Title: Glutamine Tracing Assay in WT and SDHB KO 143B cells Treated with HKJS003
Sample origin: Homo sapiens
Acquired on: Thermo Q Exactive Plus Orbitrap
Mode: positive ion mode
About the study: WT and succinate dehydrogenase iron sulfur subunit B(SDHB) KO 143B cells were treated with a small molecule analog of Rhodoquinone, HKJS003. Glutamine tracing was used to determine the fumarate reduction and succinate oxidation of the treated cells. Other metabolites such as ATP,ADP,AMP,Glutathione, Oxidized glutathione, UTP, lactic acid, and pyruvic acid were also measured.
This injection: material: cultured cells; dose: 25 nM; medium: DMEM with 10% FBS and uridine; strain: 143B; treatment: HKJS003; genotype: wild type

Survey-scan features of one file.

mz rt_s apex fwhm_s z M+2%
251.077 310 7.8e4 17 - -
128.954 311 4.0e5 14 - -
139.040 311 2.0e5 16 - -
200.176 311 1.6e5 13 - -
144.928 311 1.4e5 13 - -
120.102 311 7.2e4 46 - -
266.054 311 6.1e4 13 - -
456.186 311 5.7e4 10 - -
141.051 311 4.2e4 22 - -
212.033 311 4.1e4 10 - -
101.116 311 4.0e4 19 - -
405.200 311 3.8e4 23 - -
246.152 311 2.7e4 10 - -
188.111 311 2.5e4 12 - -
250.080 313 2.3e5 16 - -
455.189 313 9.5e4 10 - -
159.028 313 7.0e4 20 - -
220.206 313 3.8e4 12 - -
322.107 313 3.4e4 10 - -
113.060 313 3.2e4 12 - -
155.107 313 2.9e4 17 - -
104.037 313 2.9e4 9 - -
186.222 313 2.5e4 13 - -
140.037 314 1.5e5 17 - -
161.022 316 4.6e4 13 - -
72.081 317 3.7e5 27 - -
229.095 317 6.1e4 14 - -
253.056 317 5.0e4 13 - -
202.144 317 3.8e4 17 - -
119.072 317 3.0e4 9 - -
186.076 317 2.8e4 12 - -
230.175 317 2.7e4 13 - -
210.114 318 2.8e5 17 - -
213.149 318 5.4e4 20 - -
121.088 318 3.2e4 11 - -
192.066 320 4.1e5 14 1 -
148.097 320 2.5e5 16 - -
263.168 320 9.0e4 14 - -
105.045 320 8.0e4 9 - -
203.103 320 5.8e4 29 - -
283.175 320 4.0e4 20 - -
201.124 320 3.6e4 17 - -
94.066 321 2.1e5 16 - -
136.076 321 1.9e5 16 - -
192.090 321 8.7e4 16 - -
231.074 321 8.0e4 11 - -
371.163 321 7.3e4 59 - -
129.066 321 7.2e4 101 - -
214.099 321 6.3e4 42 - -
130.154 321 6.1e4 23 - -
150.055 321 5.4e4 26 - -
174.132 321 4.8e4 33 - -
199.133 321 4.4e4 82 - -
122.085 321 3.7e4 20 - -
234.185 321 3.7e4 26 - -
154.087 323 4.1e5 6 - -
139.123 323 3.9e5 107 - -
170.081 323 3.0e5 6 - -
112.087 323 2.5e5 261 - -
190.108 323 1.5e5 50 - -
127.087 323 1.2e5 277 - -
758.570 323 1.1e5 23 1 -
271.073 323 7.0e4 19 - -
319.116 323 6.9e4 26 - -
117.066 323 6.5e4 22 - -
153.077 323 6.5e4 9 - -
168.069 323 6.1e4 10 - -
170.129 323 5.9e4 10 - -
253.156 323 5.7e4 26 - -
183.149 323 5.4e4 37 - -
148.994 323 5.3e4 17 - -
198.017 323 5.2e4 22 - -
180.102 323 5.1e4 43 - -
163.087 323 5.1e4 11 - -
185.129 323 5.1e4 88 - -
772.622 323 4.9e4 22 - -
201.087 323 4.2e4 10 - -
97.040 323 3.7e4 23 - -
84.064 323 3.5e4 32 - -
95.061 324 4.4e5 227 - -
154.990 324 2.1e5 10 - -
222.117 324 1.9e5 17 - -
236.124 324 1.4e5 34 - -
154.084 324 1.4e5 14 - -
183.113 324 1.2e5 14 - -
133.094 324 7.6e4 11 - -
229.101 324 7.5e4 19 - -
186.124 324 7.2e4 256 - -
718.575 324 6.9e4 16 - -
127.123 324 6.8e4 23 - -
348.174 324 6.0e4 23 - -
272.070 324 5.8e4 10 - -
165.068 324 4.3e4 33 - -
206.154 324 4.3e4 13 - -
148.087 324 3.3e4 13 - -
746.570 324 3.2e4 11 - -
760.585 326 3.9e5 19 1 -
144.102 326 2.4e5 17 - -
786.601 326 2.0e5 17 1 -
788.614 326 1.0e5 17 1 -
326.193 326 8.4e4 24 - -
177.063 326 8.1e4 33 - -
175.087 326 6.1e4 17 - -
155.082 326 6.1e4 14 - -
105.074 326 6.0e4 24 - -
416.261 326 5.7e4 19 - -
198.124 326 5.1e4 33 - -
245.150 326 4.6e4 16 - -
178.127 326 4.2e4 16 - -
187.108 326 4.0e4 26 - -
171.153 326 3.8e4 14 - -
228.123 326 3.7e4 24 - -
168.077 327 4.2e5 16 1 -
221.092 327 3.9e5 16 1 -
746.606 327 1.9e5 19 1 -
194.085 327 1.9e5 40 - -
132.109 327 1.8e5 16 - -
156.981 327 1.3e5 258 - -
107.967 327 1.3e5 19 - -
370.234 327 9.6e4 17 - -
329.143 327 8.0e4 17 - -
144.175 327 5.2e4 30 - -
137.071 327 5.1e4 46 - -
319.055 327 5.0e4 17 - -
341.098 327 4.9e4 13 - -
153.091 327 4.9e4 30 - -
158.165 327 3.7e4 30 - -
135.104 327 3.5e4 11 - -
385.178 327 3.0e4 7 - -
342.096 327 2.8e4 9 - -
203.082 328 2.0e5 17 - -
105.045 328 1.3e5 17 - -
210.079 328 9.7e4 34 - -
101.071 328 9.2e4 105 - -
335.106 328 6.7e4 23 - -
158.081 328 6.0e4 20 - -
733.557 328 5.5e4 24 - -
424.363 328 5.2e4 43 - -
261.044 328 4.4e4 13 - -
734.566 328 4.2e4 17 - -
213.094 328 3.7e4 14 - -
237.185 328 3.2e4 10 - -
146.980 330 2.3e5 285 - -
228.113 330 1.1e5 20 - -
179.100 330 8.4e4 14 - -
227.139 330 7.6e4 52 - -
357.147 330 6.7e4 53 - -
687.202 330 4.3e4 37 - -
192.175 330 4.2e4 35 - -
319.285 330 3.8e4 17 - -
149.082 330 3.4e4 6 - -
207.018 330 3.1e4 10 - -
162.076 331 1.4e5 16 - -
216.059 331 9.2e4 26 - -
181.122 331 6.0e4 50 - -
136.112 331 5.5e4 184 - -
83.086 331 5.3e4 102 - -
200.165 331 4.4e4 34 - -
167.093 333 4.2e5 14 - -
152.057 333 3.0e5 9 - -
121.081 333 2.6e5 16 - -
241.080 333 1.6e5 17 - -
163.073 333 1.1e5 11 - -
247.093 333 8.3e4 17 - -
212.054 333 7.7e4 14 - -
248.104 333 7.0e4 17 - -
266.062 333 6.1e4 10 - -
132.166 333 4.7e4 10 - -
459.178 333 4.2e4 11 - -
229.119 333 3.7e4 9 - -
271.166 334 3.5e5 16 - -
290.086 334 2.2e5 17 - -
167.087 334 1.5e5 14 - -
198.088 334 1.1e5 20 - -
165.086 334 7.5e4 13 - -
263.061 334 5.4e4 9 - -
152.082 334 5.3e4 95 - -
235.090 334 4.1e4 14 - -
104.073 334 3.3e4 11 - -
225.105 336 4.0e5 19 - -
219.098 336 3.2e5 19 - -
208.098 336 2.8e5 19 - -
247.087 336 2.1e5 19 - -
177.090 336 2.0e5 16 - -
76.076 336 1.6e5 24 - -
204.112 336 1.5e5 16 - -
135.061 336 9.3e4 24 - -
239.106 336 8.8e4 10 - -
169.097 336 6.3e4 34 - -
171.138 336 6.1e4 9 - -
383.218 336 5.6e4 86 - -
377.229 336 5.4e4 11 - -
123.081 336 5.2e4 13 - -
162.079 336 3.5e4 10 - -
436.342 336 2.8e4 6 - -
152.057 337 3.8e5 9 - -
85.029 337 2.5e5 20 - -
268.104 337 1.0e5 23 - -
135.067 337 9.9e4 20 - -
306.060 337 9.6e4 13 - -
205.120 337 8.1e4 16 - -
200.049 337 6.7e4 26 - -
160.097 337 5.7e4 29 - -
164.107 337 5.7e4 111 - -
234.185 337 4.1e4 11 - -
270.072 339 2.9e5 16 - -
225.111 339 1.5e5 19 - -
357.203 339 9.7e4 13 - -
145.050 339 8.3e4 16 - -
180.028 340 2.2e5 14 - -
294.061 340 9.7e4 11 - -
174.014 340 7.8e4 11 - -
219.080 340 5.0e4 11 - -
221.054 340 5.0e4 9 - -
132.098 341 4.4e5 11 - -
135.028 341 1.3e5 6 - -
132.092 341 1.1e5 16 - -
300.121 341 9.8e4 17 - -
132.086 341 9.3e4 32 - -
115.076 341 7.6e4 9 - -
277.200 341 7.1e4 120 - -
88.104 341 6.1e4 11 - -
130.087 343 3.9e5 17 - -
139.040 343 1.7e5 13 - -
84.045 343 7.8e4 43 - -
82.066 343 7.4e4 22 - -
154.123 343 5.4e4 68 - -
126.055 343 4.5e4 24 - -
80.050 344 3.1e5 16 - -
86.094 344 2.5e5 13 - -
86.101 344 1.9e5 11 - -
132.113 344 1.5e5 9 - -
269.088 344 1.2e5 16 - -
125.082 344 1.0e5 238 - -
86.104 344 1.0e5 9 - -
132.151 344 8.3e4 10 - -
106.087 344 8.1e4 32 - -
192.102 344 6.1e4 11 - -
310.035 344 6.0e4 10 - -
213.094 344 5.7e4 20 - -
124.059 344 5.3e4 22 - -
514.313 344 5.0e4 30 - -
86.071 344 4.6e4 9 - -
307.044 346 2.7e5 17 - -
79.042 346 1.7e5 17 - -
118.080 346 1.5e5 22 - -
140.037 346 1.2e5 20 - -
105.045 346 9.6e4 14 - -
118.128 346 8.8e4 14 - -
309.038 346 8.2e4 13 - -
131.118 346 7.9e4 127 - -
118.045 346 6.8e4 14 - -
209.069 346 6.1e4 49 - -
142.098 346 5.8e4 56 - -
132.122 346 5.8e4 16 - -
100.040 346 4.7e4 20 - -
163.098 346 4.6e4 92 - -
84.056 346 4.0e4 17 - -
132.111 347 1.1e5 13 - -
127.073 347 8.5e4 16 - -
89.108 347 8.0e4 92 - -
105.037 347 6.8e4 13 - -
253.130 347 6.4e4 42 - -
85.011 347 5.0e4 11 - -
113.110 347 4.8e4 11 - -
126.078 347 4.1e4 7 - -
312.111 347 3.9e4 10 - -
87.027 349 3.2e5 13 - -
172.040 349 1.9e5 11 - -
126.067 349 1.4e5 20 - -
280.139 349 7.3e4 30 - -
132.166 349 6.2e4 13 - -
297.243 349 6.1e4 43 - -
445.165 349 5.6e4 39 - -
105.001 349 5.6e4 11 - -
152.107 349 5.2e4 175 - -
185.117 349 5.2e4 49 - -
206.154 349 4.8e4 61 - -
142.070 349 4.8e4 17 - -
365.055 349 4.6e4 9 - -
146.060 350 4.5e5 14 - -
206.095 350 9.3e4 14 - -
105.050 350 8.7e4 11 - -
81.071 350 6.1e4 27 - -
163.133 350 5.6e4 127 - -
169.097 350 4.9e4 40 - -
687.201 350 4.3e4 45 - -
385.178 350 4.1e4 6 - -
227.079 351 3.8e5 13 - -
74.061 351 2.5e5 141 - -
144.081 351 2.2e5 14 - -
243.053 351 2.1e5 13 - -
211.069 351 1.1e5 13 - -
134.031 351 8.1e4 14 - -
128.082 351 7.7e4 121 - -
420.094 351 7.1e4 13 - -
145.097 351 6.7e4 164 - -
227.164 351 5.8e4 50 - -
191.085 351 5.8e4 10 - -
143.073 351 5.3e4 10 - -
236.165 351 5.2e4 27 - -
72.045 351 4.7e4 88 - -
220.086 351 4.5e4 12 - -
160.076 351 3.5e4 20 - -
159.092 353 3.0e5 17 - -
118.066 353 2.6e5 14 - -
140.068 353 2.0e5 16 - -
132.081 353 1.8e5 14 - -
234.054 353 1.2e5 13 - -
170.060 353 9.8e4 10 - -
195.095 353 7.6e4 13 - -
142.948 353 6.2e4 23 - -
217.077 353 6.0e4 9 - -
228.036 353 5.4e4 10 - -
254.081 353 5.3e4 14 - -
167.082 353 5.1e4 41 - -
189.068 353 4.6e4 10 - -
371.193 353 4.0e4 12 - -
192.087 353 3.5e4 12 - -
161.092 353 3.2e4 10 - -
220.170 353 3.2e4 38 - -
178.074 354 2.7e5 16 - -
189.087 354 2.0e5 16 - -
198.105 354 1.3e5 14 - -
258.109 354 9.9e4 13 - -
265.035 354 6.9e4 12 - -
420.332 354 5.0e4 51 - -
240.062 354 4.8e4 10 - -
213.054 354 4.8e4 12 - -
172.061 354 4.6e4 12 - -
210.113 354 4.2e4 30 - -
130.050 356 1.6e5 17 - -
234.015 356 8.9e4 14 - -
253.119 356 8.1e4 16 - -
130.164 356 6.5e4 28 - -
405.200 356 5.8e4 29 - -
241.180 356 5.6e4 112 - -
180.102 356 5.0e4 26 - -
300.202 356 4.7e4 61 - -
168.113 356 3.7e4 29 - -
248.149 357 4.2e5 16 - -
286.661 357 6.2e4 9 - -
212.020 357 4.9e4 7 - -
275.102 357 4.2e4 9 - -
105.045 359 8.0e4 13 - -
138.066 359 5.8e4 39 - -
151.087 359 5.4e4 76 - -
168.138 359 4.2e4 39 - -
196.133 359 3.7e4 10 - -
337.144 359 3.2e4 20 - -
199.176 359 2.3e4 13 - -
186.149 360 6.4e4 62 - -
74.100 360 5.6e4 9 - -
222.112 360 5.5e4 26 - -
188.129 360 3.7e4 43 - -
114.055 360 3.6e4 16 - -
192.024 362 1.7e5 17 - -
121.040 362 7.8e4 17 - -
227.064 362 7.2e4 13 - -
174.124 362 3.9e4 13 - -
205.082 362 3.6e4 13 - -
468.390 362 3.0e4 17 - -
155.082 362 2.7e4 19 - -
207.998 362 2.6e4 7 - -
165.071 362 2.2e4 14 - -
160.108 363 6.1e4 13 - -
119.016 363 5.7e4 7 - -
137.071 363 5.0e4 49 - -
87.056 363 4.6e4 52 - -
385.179 363 3.4e4 17 - -
149.082 363 3.4e4 36 - -
283.175 363 3.2e4 25 - -
246.152 363 2.3e4 14 - -
832.240 363 2.2e4 13 - -
170.081 364 5.0e4 13 - -
200.165 364 4.4e4 33 - -
192.175 364 3.6e4 29 - -
138.055 366 1.8e5 16 - -
178.087 366 1.1e5 20 - -
324.217 366 3.1e4 35 - -
228.196 366 3.1e4 25 - -
141.091 366 3.1e4 19 - -
259.191 366 2.9e4 12 - -
122.081 366 2.8e4 12 - -
190.032 366 2.4e4 10 - -
113.048 367 2.2e5 9 - -
282.049 367 1.2e5 14 - -
158.986 367 1.1e5 56 - -
228.098 367 7.3e4 16 - -
271.133 367 6.2e4 14 - -
322.188 367 5.8e4 16 - -
237.087 367 5.3e4 20 - -
251.185 367 3.5e4 29 - -
708.512 367 3.0e4 19 - -
153.077 367 2.8e4 12 - -
336.311 367 2.6e4 7 - -
244.093 369 4.5e5 14 1 -
130.165 369 6.3e4 10 - -
184.072 369 3.9e4 12 - -
288.057 369 3.6e4 13 - -
